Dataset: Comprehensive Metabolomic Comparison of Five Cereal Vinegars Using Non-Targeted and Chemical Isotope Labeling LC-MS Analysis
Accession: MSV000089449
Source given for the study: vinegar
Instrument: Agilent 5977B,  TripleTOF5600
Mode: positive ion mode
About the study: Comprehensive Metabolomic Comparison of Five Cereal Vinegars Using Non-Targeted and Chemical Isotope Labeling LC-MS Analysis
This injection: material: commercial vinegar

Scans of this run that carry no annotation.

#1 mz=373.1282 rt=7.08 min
73.0488: 12.30
121.9917: 17.37
131.0014: 17.55
152.0355: 14.04
170.0509: 9.14
180.1104: 15.28
208.1082: 10.11
235.0737: 15.44
241.0870: 8.84
250.9831: 23.60
251.9672: 11.13
252.9597: 18.12
253.0886: 27.73
263.0683: 78.32
267.0018: 18.62
268.9922: 46.46
281.0797: 65.14
283.0414: 25.81
295.0571: 9.78
337.1035: 14.48
355.1149: 100.00
357.0683: 19.04

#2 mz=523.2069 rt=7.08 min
121.9880: 9.45
243.1341: 7.70
253.0979: 11.52
263.0640: 31.96
263.0805: 4.27
281.0805: 14.34
281.0960: 12.13
295.0633: 6.78
346.1245: 3.67
350.2127: 6.16
461.1163: 7.06
487.1886: 100.00
505.1829: 23.66
505.2075: 18.48

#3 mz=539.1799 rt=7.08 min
137.9623: 3.31
139.9770: 6.26
155.9757: 5.73
179.1163: 3.78
207.0319: 4.06
207.1060: 3.05
251.0401: 4.47
251.0585: 3.35
279.0420: 4.71
296.1049: 3.64
297.0515: 42.94
297.0672: 8.45
297.1233: 3.65
366.1650: 12.15
392.0989: 5.59
503.1109: 4.75
503.1566: 100.00
521.1412: 6.44
521.1865: 11.27
539.1757: 9.83

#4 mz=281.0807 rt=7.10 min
56.9688: 34.28
70.0717: 3.32
71.9507: 3.36
83.0519: 10.85
91.0535: 7.57
108.0115: 18.55
120.0084: 13.04
121.9896: 13.15
122.0352: 8.76
131.0025: 9.08
132.1048: 18.24
134.8907: 13.82
149.0214: 9.69
150.0283: 24.29
170.0481: 100.00
176.9940: 21.11
253.0855: 94.63
263.0721: 51.46
263.0918: 6.43

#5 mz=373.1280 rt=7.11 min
73.0474: 9.81
121.9955: 16.53
131.0021: 13.13
152.0384: 7.07
168.0069: 5.72
170.0479: 19.57
250.9894: 13.85
252.9630: 20.92
253.0926: 41.99
261.0528: 5.70
263.0668: 66.94
266.9965: 18.03
268.9963: 53.42
272.0830: 8.01
279.1749: 5.90
281.0850: 40.48
283.0547: 7.43
295.0783: 6.06
337.0883: 11.35
355.1165: 100.00
355.2000: 9.98
357.0634: 10.01

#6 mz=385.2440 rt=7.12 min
73.0657: 11.87
97.9928: 27.37
136.0066: 3.09
138.0236: 5.83
139.0418: 7.02
147.1037: 14.04
149.0777: 4.85
152.0373: 25.61
166.0467: 3.41
166.0545: 8.52
168.0701: 14.49
211.1442: 3.85
212.0590: 100.00
230.0652: 11.04
297.1368: 7.98
298.0515: 9.14
341.1658: 4.89
343.1498: 4.90

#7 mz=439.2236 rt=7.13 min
196.0951: 100.00
197.0995: 94.52
197.1370: 3.52
234.0963: 8.95
235.1231: 5.13
249.1042: 3.96
265.1164: 38.60
266.0034: 10.91
266.1127: 56.54
266.1450: 4.09
289.1055: 7.11
303.1067: 8.73
351.0992: 16.45
363.1302: 22.30
391.1077: 6.62
395.1903: 6.65
409.1237: 6.76
409.1421: 13.53
409.1609: 8.46
421.1371: 8.58
421.1903: 8.58
421.2124: 5.15

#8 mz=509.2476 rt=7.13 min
265.1142: 100.00
266.1158: 99.95
267.1234: 81.64
455.1192: 3.24
473.2063: 9.91
491.1826: 16.82
491.2097: 11.78

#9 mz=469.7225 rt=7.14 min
84.0434: 5.84
86.0960: 12.92
128.1064: 9.33
132.1021: 12.57
152.0382: 5.83
168.0672: 7.66
170.0473: 4.62
197.1264: 38.67
212.0589: 16.11
243.1349: 37.45
253.0880: 7.25
263.0712: 37.84
265.0859: 6.05
281.0583: 7.64
281.0789: 10.18
295.0654: 4.64
338.0896: 4.35
392.1846: 14.69
408.1670: 10.92
436.1746: 100.00
452.1545: 12.56
454.1803: 23.67

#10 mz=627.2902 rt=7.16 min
168.0714: 3.31
212.0589: 31.59
263.0659: 3.56
281.0746: 3.13
385.1656: 32.89
392.1828: 8.02
436.1755: 100.00
454.1827: 49.68

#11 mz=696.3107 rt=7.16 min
212.0593: 9.75
263.0691: 9.79
281.0787: 4.75
392.1722: 3.45
392.1895: 4.94
436.1732: 100.00
454.1850: 62.01
487.1792: 33.13
505.1935: 25.56
523.2090: 26.12
696.3124: 8.87

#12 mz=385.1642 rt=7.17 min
55.0560: 3.61
73.0676: 5.03
97.9907: 20.73
138.0209: 5.03
147.1016: 10.88
152.0375: 25.46
166.0523: 11.76
168.0650: 19.41
170.0444: 4.81
212.0583: 100.00
221.1379: 3.15
230.0606: 4.93
272.0782: 3.90
297.1527: 8.86
343.1516: 6.02
367.1638: 3.11
385.1625: 33.98

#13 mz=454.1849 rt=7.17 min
97.9900: 6.90
152.0365: 10.52
166.0565: 4.87
168.0693: 10.36
212.0565: 23.78
226.1093: 3.49
263.0659: 12.96
265.0795: 4.73
281.0846: 10.23
322.1121: 7.30
333.1409: 5.83
392.1703: 11.79
392.2057: 4.32
436.1699: 100.00
454.1844: 4.95

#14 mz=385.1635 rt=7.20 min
57.0349: 4.03
73.0664: 6.52
97.9918: 25.61
138.0220: 5.69
147.1007: 12.50
149.0799: 4.28
152.0368: 27.81
166.0543: 22.25
168.0693: 23.01
212.0574: 100.00
230.0611: 4.56
230.0760: 4.56
297.1543: 6.62
385.1645: 46.80

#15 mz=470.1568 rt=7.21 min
113.9652: 6.58
139.9802: 6.85
197.1258: 7.87
207.1068: 10.22
209.1267: 5.40
217.1291: 5.78
226.1177: 10.96
243.1380: 5.24
251.0432: 10.02
253.0649: 16.89
281.0584: 40.45
297.0537: 18.93
297.1363: 9.66
338.0736: 6.18
352.1390: 7.01
390.1458: 21.03
406.1396: 21.50
408.1587: 100.00
436.1836: 12.88
437.1768: 13.67
452.1473: 71.53
454.2016: 8.76

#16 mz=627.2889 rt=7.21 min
168.0683: 3.80
212.0598: 26.49
263.0693: 3.70
265.0882: 3.61
297.1528: 3.49
322.1087: 4.04
385.1596: 34.64
392.1813: 7.73
434.8065: 3.34
436.1734: 100.00
454.1842: 56.54
627.2845: 4.32

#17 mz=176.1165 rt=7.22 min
60.9863: 11.27
69.0705: 12.00
70.0758: 12.08
71.0764: 6.09
86.0979: 100.00
87.0970: 15.16
87.1038: 13.48
88.1012: 13.55
116.9903: 7.81
129.1041: 4.10
130.1075: 8.23

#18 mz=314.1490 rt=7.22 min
56.9687: 7.01
81.9633: 15.03
84.0472: 24.23
86.0974: 39.18
97.9924: 39.18
113.9620: 11.34
128.1061: 22.47
132.1009: 25.88
138.0234: 18.73
143.9688: 11.95
152.0390: 37.43
153.9903: 7.42
166.0470: 21.39
168.0697: 16.36
174.1050: 7.01
183.0315: 17.97
212.0570: 100.00
243.1280: 14.49
247.0779: 8.35
263.0595: 17.22
265.0926: 15.14
281.0854: 21.15

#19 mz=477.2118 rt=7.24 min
97.9865: 6.73
98.0005: 3.37
152.0351: 10.48
152.0399: 8.38
166.0521: 10.95
168.0745: 19.82
212.0590: 100.00
221.0965: 7.58
230.0601: 10.31
230.0754: 7.73
231.1035: 15.50
245.0403: 7.98
297.1307: 8.79
297.1520: 29.30
304.1069: 82.86
343.1446: 6.30
385.1413: 36.69
385.1682: 76.42
390.0145: 6.71
477.2177: 22.28

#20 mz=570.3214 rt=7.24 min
70.0686: 21.97
127.0863: 35.51
141.1079: 15.59
141.1146: 12.47
152.1053: 12.95
155.0826: 63.51
169.0970: 23.89
226.1216: 61.15
244.1346: 100.00
245.1085: 34.93
301.1359: 18.22
301.1489: 50.11
302.1406: 20.53
311.2134: 13.89
326.1534: 33.18
328.2262: 38.03
374.1003: 15.23
414.2367: 26.71
477.2874: 40.14
495.2924: 32.14
552.3058: 12.34
552.3290: 12.34

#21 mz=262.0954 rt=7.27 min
55.9396: 18.18
56.9687: 47.51
57.0337: 3.67
70.0724: 12.20
71.9529: 4.12
82.9793: 19.92
86.1020: 13.53
89.0766: 9.17
98.9762: 21.75
130.0061: 11.08
131.0014: 50.05
152.0384: 5.99
154.9961: 12.10
174.0668: 60.89
216.0762: 100.00
244.0672: 7.59
244.0804: 7.59

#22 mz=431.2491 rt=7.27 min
69.0724: 10.47
72.0805: 4.28
86.0985: 100.00
130.0560: 5.75
143.1150: 60.84
148.0597: 48.83
171.1118: 29.69
244.1245: 5.91
245.0968: 7.89
261.1419: 99.32
284.1906: 18.07
284.2090: 10.63

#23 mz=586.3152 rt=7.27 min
70.0684: 8.13
167.0803: 6.30
212.1055: 5.68
244.1421: 8.12
259.0997: 9.41
299.1437: 3.37
308.1304: 4.56
321.1204: 3.49
338.1581: 3.58
339.1437: 11.96
356.1442: 4.90
358.1761: 4.30
375.2123: 3.78
410.2198: 5.26
413.2823: 7.92
427.2266: 8.06
455.2139: 6.93
455.2440: 13.17
489.2786: 5.75
550.2833: 4.57
568.2938: 13.94
586.3177: 100.00

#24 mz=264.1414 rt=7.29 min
70.0668: 100.00
71.0672: 14.15
71.0714: 14.15
86.0938: 5.19
121.0813: 46.17
130.9984: 19.20
207.0319: 56.35
218.0663: 8.26

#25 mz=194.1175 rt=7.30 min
56.9681: 12.09
65.0377: 10.33
71.9519: 4.08
77.0412: 33.74
107.0517: 85.94
134.8896: 22.33
135.0427: 100.00
176.0788: 8.50
194.1153: 49.10

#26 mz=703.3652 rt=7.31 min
70.0706: 4.40
136.0716: 3.51
169.1392: 10.10
235.1459: 3.07
245.1112: 42.48
263.1378: 6.09
342.1640: 100.00
441.2388: 3.16
459.2516: 4.29
703.3603: 21.81

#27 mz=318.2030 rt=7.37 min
55.0565: 23.01
57.0585: 7.84
60.0473: 24.33
72.0828: 88.48
86.0985: 39.11
87.0615: 5.28
95.0858: 3.68
128.1094: 5.34
132.1022: 39.87
159.0856: 3.57
159.1121: 39.01
173.1227: 30.30
173.1362: 9.94
178.0506: 5.04
187.1091: 29.05
187.1300: 3.87
198.0902: 5.31
201.1152: 7.36
219.1348: 100.00
226.0887: 12.77
244.0878: 7.37
272.0930: 4.67

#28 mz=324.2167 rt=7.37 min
70.0663: 6.26
81.0721: 6.73
82.9938: 10.22
95.0576: 3.65
95.0679: 7.29
122.0701: 12.40
149.0228: 63.71
149.0327: 9.13
154.0233: 13.93
158.1179: 35.27
169.9762: 4.88
170.0498: 14.63
179.0633: 10.01
211.0707: 57.03
214.0768: 32.82
242.0636: 11.64
250.0739: 5.92
279.0884: 100.00
306.1556: 9.82

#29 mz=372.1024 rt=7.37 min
73.0484: 39.67
74.0491: 13.67
84.0475: 10.68
91.0522: 7.07
140.0771: 12.54
144.0433: 10.17
148.0674: 20.63
162.0509: 39.11
162.0793: 8.09
207.0294: 18.29
242.0680: 13.18
249.9953: 13.40
250.9623: 40.28
251.9621: 30.27
266.0159: 17.27
267.0005: 57.13
267.9959: 100.00
268.0092: 22.55
269.9816: 17.41
282.0401: 17.79
354.2134: 11.96
356.0671: 81.59

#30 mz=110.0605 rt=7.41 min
53.0413: 10.70
55.0592: 23.79
55.9366: 8.99
67.0427: 100.00
80.0517: 83.25
81.9416: 7.26
82.0637: 15.73

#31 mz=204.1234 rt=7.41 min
56.0549: 3.54
57.0612: 5.16
69.0715: 36.87
86.0979: 100.00
132.1017: 4.02
158.1167: 46.75

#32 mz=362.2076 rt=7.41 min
70.0700: 11.80
72.0850: 21.29
103.0520: 12.72
116.0730: 37.82
120.0805: 100.00
121.0687: 3.49
158.0585: 11.82
158.1138: 7.88
182.1118: 6.34
219.1487: 66.02
247.1363: 3.70
253.1284: 9.97
298.1068: 8.12
298.1183: 6.76

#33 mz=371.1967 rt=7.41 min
73.0485: 33.50
111.0499: 5.27
119.0471: 6.09
129.0532: 4.81
136.0751: 6.74
144.0431: 8.99
162.0556: 17.10
192.9733: 4.81
205.0190: 7.17
206.9915: 6.65
208.0666: 5.00
222.9468: 5.17
244.0856: 5.41
248.9875: 16.37
250.9677: 41.55
265.0171: 18.13
266.9986: 100.00
278.9712: 5.79
281.0511: 22.83
312.1229: 5.44
355.0684: 33.28
371.1998: 60.06

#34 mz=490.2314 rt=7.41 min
70.0653: 5.17
86.0938: 0.84
120.0776: 3.81
194.0727: 0.84
214.0749: 1.33
217.1283: 3.12
218.1363: 9.81
234.0842: 7.11
245.1014: 4.02
245.1162: 12.48
246.1162: 16.04
262.0754: 2.93
266.0919: 1.48
280.0867: 14.89
287.0981: 2.56
352.1155: 1.70
360.1109: 2.29
376.1924: 2.34
377.1440: 23.38
377.1867: 2.35
490.2257: 100.00

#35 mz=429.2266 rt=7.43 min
86.1022: 14.56
110.0750: 6.59
113.0184: 5.01
145.0647: 3.78
152.0765: 9.68
152.0844: 9.68
180.0759: 6.32
197.1320: 6.62
201.0858: 6.68
205.1102: 6.74
226.1058: 100.00
252.0013: 7.48
275.0884: 5.21

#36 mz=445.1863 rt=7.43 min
56.9670: 20.44
73.0458: 5.14
147.0671: 14.59
170.0479: 62.57
181.0545: 12.14
207.0267: 12.98
214.0786: 39.63
242.0677: 49.14
332.1052: 27.41
341.0209: 100.00
373.1733: 46.48
401.1821: 24.11

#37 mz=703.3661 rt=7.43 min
70.0666: 4.93
235.1462: 5.69
245.1115: 26.20
263.1396: 6.37
342.1648: 100.00
362.1982: 3.32
667.2678: 4.51
703.3629: 62.30

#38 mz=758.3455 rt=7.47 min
70.0677: 4.49
101.0700: 11.32
115.0916: 10.35
129.0681: 10.96
147.0681: 6.50
212.0933: 4.68
226.1165: 11.28
227.1003: 12.93
240.0973: 13.28
244.1258: 77.49
257.1180: 7.73
258.1049: 5.17
281.0359: 12.57
351.1380: 12.05
355.1700: 8.08
368.1605: 49.37
372.1872: 53.66
391.1958: 6.36
515.2130: 19.46
515.2380: 30.42
519.2622: 21.98
758.3549: 100.00

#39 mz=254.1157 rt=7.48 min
77.0437: 5.18
81.0355: 2.66
120.0785: 4.32
122.0587: 3.26
130.9991: 4.51
151.0167: 7.26
181.0934: 2.65
182.0938: 2.66
183.1006: 2.66
188.0723: 9.45
191.0646: 2.72
192.0807: 4.78
193.0846: 25.32
193.0965: 10.94
208.1121: 74.12
254.1140: 100.00

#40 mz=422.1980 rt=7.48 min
70.0627: 4.96
132.0690: 13.62
236.0989: 13.67
275.1135: 31.96
291.1318: 10.12
293.0541: 10.15
302.0919: 5.15
305.1066: 5.18
351.1378: 100.00
404.1748: 17.88
422.1939: 73.10

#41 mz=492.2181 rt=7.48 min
70.0669: 4.14
86.0989: 0.76
119.0469: 0.90
294.0020: 2.82
420.1991: 11.81
492.2179: 100.00

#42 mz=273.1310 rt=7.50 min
55.0197: 17.13
55.9388: 12.96
70.0721: 19.34
79.0573: 10.27
103.0464: 11.72
126.9419: 39.01
141.0676: 54.86
145.0145: 41.71
153.0780: 100.00
155.0785: 57.52

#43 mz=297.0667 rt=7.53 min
70.0658: 4.40
73.0468: 17.40
81.0370: 3.16
131.0520: 4.01
132.9969: 11.45
133.0153: 9.43
139.9993: 4.14
162.9689: 7.45
179.0020: 13.28
188.9849: 14.45
190.9997: 25.02
203.0014: 18.31
205.0175: 55.76
207.0347: 8.40
209.0162: 6.76
222.9773: 6.98
223.0468: 6.98
248.9878: 100.00
265.0172: 40.87
265.0369: 5.70
281.0502: 86.67

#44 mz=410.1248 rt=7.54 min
70.0650: 7.06
86.1002: 9.78
96.0134: 6.20
121.9881: 4.65
132.1013: 4.84
136.0723: 4.92
140.0038: 39.89
140.9812: 7.51
149.0246: 5.15
159.0570: 7.97
198.1248: 8.90
219.0090: 3.12
223.0369: 29.91
251.0298: 100.00
251.1026: 16.70
253.0822: 26.81
279.0288: 47.51
297.1438: 14.53
382.1418: 8.24
410.1262: 53.32

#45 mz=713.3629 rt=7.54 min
70.0651: 3.74
147.0734: 3.76
198.1301: 1.74
217.1310: 4.02
226.1175: 9.48
227.1042: 2.99
244.1284: 31.57
245.1242: 2.33
342.1607: 1.38
372.1971: 1.44
373.1833: 1.44
452.2141: 2.11
452.2318: 1.05
453.2257: 2.11
459.2454: 2.66
469.2306: 12.85
469.2512: 4.83
470.2318: 13.15
522.1574: 1.70
616.2858: 1.23
616.3058: 3.69
713.3595: 100.00

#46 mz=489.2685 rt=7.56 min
70.0671: 35.45
86.0954: 9.09
126.0567: 7.22
130.0494: 3.49
183.1529: 13.68
211.1396: 15.47
211.1519: 6.65
217.1305: 20.25
245.1107: 100.00
279.1325: 48.27
376.1867: 81.49
471.2449: 5.32

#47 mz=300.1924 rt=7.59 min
70.0660: 86.13
84.0469: 66.99
86.0994: 9.71
139.9994: 7.43
144.1019: 100.00
181.0963: 76.95
182.0985: 8.47
209.0922: 67.77
209.1306: 6.05
237.1224: 6.45
253.1636: 29.96
255.1070: 3.34
255.1328: 93.26
270.2058: 27.51

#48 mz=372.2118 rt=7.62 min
70.0669: 19.31
73.0489: 28.96
84.0452: 71.24
86.0981: 47.56
102.0539: 18.25
129.0629: 17.47
132.1002: 42.63
144.1037: 54.30
167.0779: 36.04
181.1014: 14.04
195.0750: 20.70
197.1307: 25.44
213.0861: 24.05
241.0789: 23.02
249.9868: 15.62
251.9759: 16.56
266.0213: 17.91
266.9941: 27.81
267.9998: 100.00
282.0520: 19.37
354.1694: 15.50
356.0595: 36.25

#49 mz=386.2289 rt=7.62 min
70.0666: 46.85
84.0429: 4.60
84.0841: 17.24
86.0987: 19.19
130.0877: 39.89
132.1046: 7.92
140.0845: 11.87
144.1030: 29.22
181.0155: 3.37
181.0989: 19.24
195.1514: 8.75
206.1250: 3.60
208.1530: 5.42
209.0805: 3.63
209.0907: 5.44
215.1326: 10.11
228.1681: 3.79
229.1560: 100.00
243.1768: 5.86
252.0397: 8.95
255.1433: 36.04
273.1578: 25.88

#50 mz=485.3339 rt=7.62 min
70.0666: 6.92
72.0812: 6.30
130.0614: 3.78
144.1014: 70.85
147.0785: 9.05
243.1709: 100.00
244.1297: 14.56
467.1706: 3.58

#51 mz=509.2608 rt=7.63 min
70.0674: 14.50
84.0464: 5.77
144.1021: 43.21
181.0971: 36.01
209.0801: 20.50
209.0892: 20.50
243.1615: 7.37
255.1065: 18.86
255.1320: 100.00
255.1519: 32.69
265.1541: 28.20
267.1414: 18.02
278.1226: 7.88
377.1462: 32.10
384.1528: 6.17
491.2229: 3.49

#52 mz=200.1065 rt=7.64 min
55.9380: 8.79
72.9386: 6.69
115.0507: 10.27
120.0431: 7.15
128.0591: 14.77
129.0636: 8.90
130.0705: 7.45
131.0509: 7.97
152.0445: 5.36
154.0644: 14.54
154.0860: 8.64
156.0831: 46.56
157.0687: 16.86
157.0848: 13.09
167.0726: 11.25
168.0746: 5.64
170.0629: 7.95
172.0778: 11.99
183.0726: 17.66
184.0737: 32.96
185.0807: 100.00
200.1067: 99.12

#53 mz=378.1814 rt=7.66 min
70.0678: 100.00
71.0713: 31.34
121.0867: 5.84
162.0929: 27.04
179.0719: 21.31
200.0656: 67.57
200.1035: 30.04
201.0819: 7.53
212.1108: 15.46
213.1119: 7.75
217.0973: 15.64
230.1466: 16.11
231.0971: 24.21
263.1318: 77.50
264.1291: 17.26
264.1487: 85.48
314.0969: 37.63
378.1813: 61.95

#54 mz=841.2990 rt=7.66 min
156.0727: 4.22
318.1098: 8.29
823.2722: 9.70
823.3066: 7.27
823.3876: 7.28
841.2971: 100.00

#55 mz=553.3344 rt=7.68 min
70.0671: 17.46
84.0458: 5.48
147.0725: 7.25
154.0822: 7.42
169.1308: 10.69
197.1301: 17.85
226.1212: 41.60
238.0744: 6.92
244.1296: 100.00
310.2012: 15.80
341.1768: 70.41
357.2221: 9.89
463.1783: 9.65
463.1994: 3.22
463.2229: 9.66
535.2053: 10.38

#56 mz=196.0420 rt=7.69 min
67.9357: 6.92
103.0425: 7.81
120.0023: 20.70
132.0780: 4.82
146.0044: 8.45
147.0110: 38.87
150.0412: 3.43
150.0948: 12.01
164.0121: 8.96
165.0249: 100.00
178.0205: 3.74
178.0320: 26.86
196.0411: 59.57

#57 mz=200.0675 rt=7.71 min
55.9345: 7.48
55.9403: 11.22
72.0866: 8.50
72.9372: 34.18
84.0762: 4.59
89.9386: 14.23
92.0521: 4.80
96.9591: 14.78
122.9489: 41.60
127.0575: 11.28
128.0552: 70.75
128.9528: 22.73
129.0596: 25.59
140.0506: 11.84
156.0816: 100.00
168.0738: 6.49
172.0703: 45.95
184.0733: 47.51
185.0842: 61.23

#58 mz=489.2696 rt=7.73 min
70.0667: 26.88
86.0972: 4.63
126.0633: 4.86
183.1470: 16.56
195.1085: 5.44
211.1451: 21.53
213.1213: 4.42
217.1388: 4.78
245.1104: 9.82
245.1246: 7.74
278.0422: 12.99
279.1327: 65.14
374.2056: 3.35
376.1797: 100.00
392.1470: 3.43
397.0782: 3.45
443.1178: 11.38
443.1430: 3.64
487.7344: 4.78
489.2640: 63.28

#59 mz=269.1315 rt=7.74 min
56.9634: 2.98
61.0121: 4.63
82.0696: 3.58
89.0454: 3.73
95.0529: 2.57
120.0787: 5.77
121.0767: 7.24
130.9988: 17.32
133.0290: 19.74
137.1074: 64.45
147.0904: 9.58
149.1065: 6.43
151.0300: 6.47
175.1141: 3.49
176.0875: 13.98
206.0352: 5.67
211.1331: 5.74
211.1480: 7.65
222.1297: 5.89
223.0820: 1.97
251.1127: 45.90
269.1313: 100.00

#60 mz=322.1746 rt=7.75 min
70.0668: 5.35
72.0793: 7.75
77.0405: 3.20
81.0341: 4.11
103.0552: 7.41
120.0797: 100.00
121.0534: 4.02
132.0805: 4.20
136.0721: 5.86
174.0624: 4.82
177.1005: 41.19
203.0581: 3.90
205.0916: 7.84
215.1318: 5.35
234.0911: 4.19
260.0892: 7.36
265.1641: 13.38
287.1367: 3.09
305.1537: 4.78
322.1763: 13.10
